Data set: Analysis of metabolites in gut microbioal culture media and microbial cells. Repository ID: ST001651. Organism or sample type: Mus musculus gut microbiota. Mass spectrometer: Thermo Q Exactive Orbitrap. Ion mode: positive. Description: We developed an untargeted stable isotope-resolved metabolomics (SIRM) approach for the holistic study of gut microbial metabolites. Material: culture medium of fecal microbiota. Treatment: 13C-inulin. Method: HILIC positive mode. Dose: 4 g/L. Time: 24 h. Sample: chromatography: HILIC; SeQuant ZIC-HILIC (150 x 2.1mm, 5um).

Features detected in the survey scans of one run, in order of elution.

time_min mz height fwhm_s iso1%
9.44 173.0919 2.8e6 11 6
9.44 249.0535 2.4e6 11 -
9.44 504.2289 1.8e6 17 20
9.44 442.1243 1.4e6 10 -
9.44 118.0814 1.1e6 9 -
9.44 127.0867 9.1e5 11 -
9.44 416.1112 8.5e5 9 -
9.47 260.9993 7.2e6 10 -
9.47 87.0445 2.8e6 7 -
9.47 86.0605 2.5e6 7 -
9.47 114.0552 1.5e6 16 -
9.47 228.1080 1.4e6 11 -
9.47 160.1079 1.1e6 11 -
9.47 117.0652 1.0e6 13 -
9.47 523.2059 9.5e5 10 -
9.47 221.9885 9.5e5 13 -
9.47 235.0915 8.6e5 19 -
9.49 118.0802 1.4e6 24 -
9.49 188.0551 1.2e6 9 -
9.51 92.0622 6.9e6 9 -
9.51 121.0964 4.5e6 9 -
9.51 224.0041 3.2e6 10 -
9.51 345.1252 2.8e6 9 -
9.54 220.0270 3.5e6 9 -
9.54 250.1019 2.9e6 13 -
9.54 249.0987 2.7e6 13 -
9.54 236.0219 2.7e6 10 -
9.54 202.0165 2.1e6 10 -
9.54 252.1087 1.7e6 13 -
9.54 251.1053 1.7e6 11 -
9.54 247.0919 8.1e5 14 -
9.56 118.0814 3.2e6 14 -
9.56 133.0146 2.9e6 10 -
9.56 366.1770 1.9e6 13 -
9.56 83.0497 1.4e6 7 -
9.56 195.0786 1.4e6 9 -
9.56 369.1875 1.3e6 13 -
9.56 253.1120 1.3e6 14 -
9.56 370.1909 1.1e6 13 -
9.56 177.0681 1.1e6 7 -
9.56 245.0763 9.9e5 13 -
9.56 266.0686 8.6e5 11 -
9.59 86.0605 5.3e6 7 4
9.59 91.0578 3.8e6 14 -
9.59 274.1497 3.0e6 14 -
9.59 257.1425 2.9e6 13 -
9.59 134.0447 2.9e6 11 -
9.59 132.0767 2.8e6 13 -
9.59 442.2161 2.3e6 19 58
9.59 150.0492 1.6e6 14 -
9.59 259.0918 1.6e6 14 25
9.59 132.0113 1.4e6 10 -
9.59 368.1841 1.3e6 11 -
9.59 274.1407 1.2e6 19 -
9.59 196.0348 1.0e6 11 -
9.59 172.0714 8.8e5 11 -
9.61 107.0809 5.4e6 13 -
9.61 93.0654 4.9e6 14 -
9.61 90.0739 4.1e6 14 -
9.61 193.0316 2.3e6 7 -
9.61 88.0398 2.3e6 9 -
9.61 367.1807 2.2e6 14 -
9.61 100.0219 1.5e6 10 -
9.61 214.1547 1.2e6 24 -
9.61 197.0380 1.0e6 9 -
9.61 286.1502 9.8e5 14 -
9.61 89.0706 8.9e5 16 -
9.61 546.2388 8.3e5 26 -
9.63 87.0445 6.2e6 13 7
9.63 176.1027 1.1e6 13 -
9.66 241.0305 6.4e6 13 7
9.66 106.0501 5.6e6 4 -
9.66 662.8203 5.2e6 17 77
9.66 490.2131 2.7e6 16 23
9.66 249.1076 1.9e6 40 -
9.66 151.9832 1.7e6 10 -
9.66 612.2969 1.4e6 21 51
9.66 74.0243 1.1e6 9 -
9.66 138.0912 1.1e6 70 -
9.66 82.0657 1.1e6 16 -
9.68 119.0835 3.6e6 17 -
9.68 83.0497 2.6e6 14 -
9.68 72.0815 2.6e6 24 -
9.68 329.1733 1.5e6 26 -
9.70 122.0997 6.6e6 19 -
9.70 105.0927 2.9e6 17 -
9.70 88.0398 1.9e6 11 -
9.70 375.2227 1.2e6 26 -
9.70 358.1912 1.1e6 13 -
9.70 144.1017 1.0e6 19 -
9.73 106.0769 4.3e6 19 -
9.73 393.1970 1.9e6 14 -
9.73 118.0513 1.4e6 13 -
9.73 109.0601 1.4e6 11 -
9.73 394.2004 1.2e6 14 -
9.73 612.7982 1.2e6 19 -
9.73 103.0860 1.1e6 17 -
9.73 101.0634 8.3e5 17 -
9.75 118.0829 3.8e6 9 5
9.75 276.1185 1.4e6 19 -
